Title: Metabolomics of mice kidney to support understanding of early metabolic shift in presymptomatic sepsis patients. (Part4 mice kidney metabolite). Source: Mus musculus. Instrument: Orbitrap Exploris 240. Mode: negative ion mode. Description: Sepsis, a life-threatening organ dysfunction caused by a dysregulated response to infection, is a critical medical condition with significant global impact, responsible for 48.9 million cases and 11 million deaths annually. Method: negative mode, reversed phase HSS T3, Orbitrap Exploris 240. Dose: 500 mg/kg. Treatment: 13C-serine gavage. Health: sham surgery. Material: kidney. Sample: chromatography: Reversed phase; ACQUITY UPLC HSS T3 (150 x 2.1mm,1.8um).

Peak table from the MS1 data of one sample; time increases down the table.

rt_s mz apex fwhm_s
355 161.850 1.0e5 15
355 257.913 7.2e4 39
355 275.880 5.6e4 38
355 163.847 1.0e5 19
355 207.976 4.4e4 53
356 207.837 2.6e5 19
356 205.840 2.3e5 20
356 185.845 1.7e5 49
356 209.834 8.6e4 19
356 238.875 8.1e4 20
356 240.855 7.9e4 20
356 497.237 7.2e4 3
356 293.885 4.4e4 19
356 242.852 4.2e4 21
356 93.035 4.0e4 3
357 239.903 1.9e5 68
357 221.842 1.5e5 21
357 204.897 5.4e4 20
357 345.178 4.5e4 3
357 189.870 4.4e4 19
357 227.894 3.1e5 39
357 374.078 3.0e5 3
357 354.020 2.4e5 3
357 197.902 1.3e5 20
357 329.081 8.0e4 3
358 372.944 9.0e4 3
358 294.084 6.5e4 3
358 382.973 6.4e4 3
358 248.079 6.0e4 3
358 374.940 5.3e4 3
358 213.873 5.0e4 16
358 393.001 4.7e4 3
359 241.120 8.5e4 3
359 332.147 7.6e4 3
359 358.046 7.0e4 2
359 313.049 6.7e4 3
359 641.346 2.2e5 3
359 330.204 9.9e4 3
359 308.864 5.8e4 85
361 227.997 7.7e4 3
361 130.087 6.6e4 3
362 300.193 7.3e4 3
362 223.902 5.6e4 21
363 319.984 1.7e5 4
363 309.955 1.4e5 3
363 274.986 1.1e5 4
363 256.926 7.4e4 4
363 301.923 6.5e4 3
363 228.846 6.4e4 19
363 277.935 5.1e4 4
363 311.952 5.0e4 3
363 306.004 4.9e4 3
363 281.947 4.1e4 4
363 601.311 1.8e5 3
363 408.077 1.2e5 3
363 264.957 1.1e5 4
363 254.928 1.1e5 4
363 817.433 9.7e4 2
363 321.985 6.1e4 3
363 197.043 4.5e4 4
363 295.975 4.4e4 3
363 291.976 4.4e4 3
363 420.916 4.1e4 3
364 350.021 7.7e4 2
364 339.992 7.4e4 3
364 438.073 7.2e4 3
364 351.028 4.9e4 3
365 467.263 1.9e5 3
365 171.012 1.8e5 3
365 133.907 5.1e4 7
365 128.878 2.2e5 53
365 238.858 1.3e5 21
365 212.002 1.2e5 3
365 151.884 4.5e4 37
365 302.136 4.0e4 5
366 582.289 5.1e4 3
366 185.884 4.0e4 21
367 100.934 2.9e5 27
367 356.017 2.2e5 3
367 292.130 2.1e5 3
367 366.046 1.1e5 6
367 123.902 9.8e4 39
367 231.871 9.0e4 21
367 329.081 8.2e4 5
367 444.196 7.6e4 3
367 129.867 7.4e4 20
367 297.143 5.4e4 5
367 377.027 4.1e4 5
367 442.065 4.0e4 2
367 201.124 4.5e4 5
368 288.157 2.9e5 3
368 221.093 2.7e5 3
368 406.050 1.7e5 3
368 396.021 1.5e5 3
368 156.067 9.0e4 3
368 385.993 6.9e4 3
368 366.016 4.2e4 3
369 188.093 1.7e5 3
369 315.117 1.0e5 5
369 472.278 5.9e4 3
369 274.120 5.8e4 3
369 116.035 4.5e4 3
369 349.013 3.1e5 3
369 227.140 1.8e5 16
369 337.976 1.5e5 3
369 338.984 1.3e5 3
369 271.070 1.2e5 3
369 394.010 9.1e4 3
369 417.001 8.4e4 3
369 876.365 8.2e4 3
369 319.052 8.0e4 3
369 300.193 7.1e4 3
369 494.943 7.0e4 3
369 506.944 6.0e4 3
369 485.223 5.6e4 5
369 343.148 5.4e4 3
369 365.053 5.2e4 5
369 357.024 5.1e4 5
370 145.051 1.8e5 3
370 346.209 1.6e5 3
370 525.766 1.4e5 3
370 300.204 1.2e5 3
370 366.215 9.0e4 3
370 355.028 8.1e4 3
370 669.337 6.6e4 3
371 318.167 5.2e4 3
371 575.305 4.6e4 3
371 117.056 9.5e4 3
371 335.034 8.9e4 3
371 360.982 7.5e4 3
371 315.927 5.8e4 3
372 364.036 3.3e5 3
372 370.002 2.8e5 3
372 319.984 2.7e5 3
372 254.928 2.4e5 3
372 379.112 2.0e5 3
372 389.984 1.9e5 3
372 274.986 1.8e5 3
372 309.955 1.8e5 3
372 359.974 1.7e5 3
372 399.188 1.5e5 3
372 256.926 1.4e5 3
372 391.981 1.4e5 3
372 356.004 1.0e5 3
372 361.970 9.2e4 3
372 277.935 8.7e4 3
372 420.916 8.4e4 3
372 333.107 7.8e4 3
372 197.043 7.6e4 3
372 371.999 7.4e4 3
372 266.954 6.9e4 3
372 325.005 6.9e4 3
372 311.952 6.9e4 3
372 218.952 6.8e4 3
372 342.973 6.7e4 3
372 214.033 6.4e4 3
372 281.947 6.4e4 3
372 303.096 6.3e4 3
372 291.976 5.9e4 3
372 332.945 5.9e4 3
372 400.013 5.7e4 3
372 273.978 4.9e4 3
372 263.035 4.9e4 3
372 269.984 4.7e4 3
372 672.348 4.4e4 3
373 691.817 2.3e5 3
373 733.387 1.2e5 3
373 770.851 1.0e5 3
373 470.226 8.8e4 3
373 287.964 8.0e4 3
373 259.130 7.9e4 3
373 299.926 6.9e4 3
373 306.004 6.6e4 4
373 301.923 6.4e4 3
373 389.222 6.0e4 3
373 295.975 5.8e4 4
373 220.967 5.8e4 3
373 291.030 5.6e4 3
373 392.182 5.6e4 3
374 501.218 1.9e5 3
374 423.202 6.5e4 3
374 316.801 5.6e4 15
374 450.221 4.7e4 3
375 400.134 1.9e5 3
375 149.887 1.4e5 57
375 322.118 1.4e5 3
375 396.021 7.0e4 3
375 254.115 6.5e4 3
375 349.136 6.4e4 3
375 330.167 5.5e4 4
375 302.172 4.2e4 2
375 261.128 3.3e5 3
375 205.840 2.2e5 7
375 406.050 8.6e4 4
375 209.834 8.1e4 7
375 322.141 7.3e4 3
375 219.863 6.6e4 22
375 228.846 5.1e4 15
375 213.873 4.2e4 15
375 230.843 4.1e4 7
